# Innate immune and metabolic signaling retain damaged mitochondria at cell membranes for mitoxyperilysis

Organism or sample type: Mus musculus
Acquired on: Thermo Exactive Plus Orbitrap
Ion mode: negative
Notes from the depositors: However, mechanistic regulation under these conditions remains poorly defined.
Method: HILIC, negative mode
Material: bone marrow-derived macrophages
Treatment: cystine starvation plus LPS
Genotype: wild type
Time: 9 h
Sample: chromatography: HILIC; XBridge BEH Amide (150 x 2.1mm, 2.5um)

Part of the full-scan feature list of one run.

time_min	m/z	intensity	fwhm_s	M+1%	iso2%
15.88	82.003	3.9e5	43	-	-
15.88	140.972	3.1e5	11	-	-
15.88	279.120	2.9e5	9	-	-
15.88	129.056	2.5e5	23	-	-
15.88	395.985	2.5e5	11	-	-
15.88	785.524	2.4e5	16	-	-
15.88	119.035	1.9e5	23	-	-
15.88	643.994	1.7e5	18	-	-
15.88	283.264	1.6e5	50	-	-
15.88	417.036	8.6e4	21	-	-
15.88	140.969	7.4e4	16	-	-
15.92	479.988	7.4e5	54	-	-
15.92	340.149	7.3e5	11	-	-
15.92	269.111	6.8e5	18	-	-
15.92	140.999	4.6e5	41	-	-
15.92	783.029	4.4e5	30	-	-
15.92	867.528	4.1e5	25	115	-
15.92	61.988	3.7e5	27	-	-
15.92	231.978	3.0e5	23	-	-
15.92	620.025	2.7e5	21	-	-
15.92	351.115	2.6e5	16	-	-
15.92	433.118	2.6e5	11	-	-
15.92	756.043	2.5e5	18	-	-
15.92	103.957	2.4e5	20	-	-
15.92	691.190	1.8e5	25	-	-
15.92	304.966	1.8e5	25	-	-
15.92	456.009	1.6e5	23	-	-
15.92	80.925	8.8e4	25	-	-
15.96	91.633	7.9e5	27	-	-
15.96	141.000	4.3e5	25	-	-
15.96	213.038	4.2e5	9	-	-
15.96	147.947	3.1e5	16	-	-
15.96	565.049	2.5e5	11	-	-
15.96	594.976	2.4e5	14	-	-
15.96	456.937	2.3e5	11	-	-
15.96	531.066	2.3e5	14	-	-
15.96	143.108	8.2e4	30	-	-
15.96	387.227	7.7e4	11	-	-
16.00	234.976	8.2e5	64	-	-
16.00	477.987	5.3e5	16	-	-
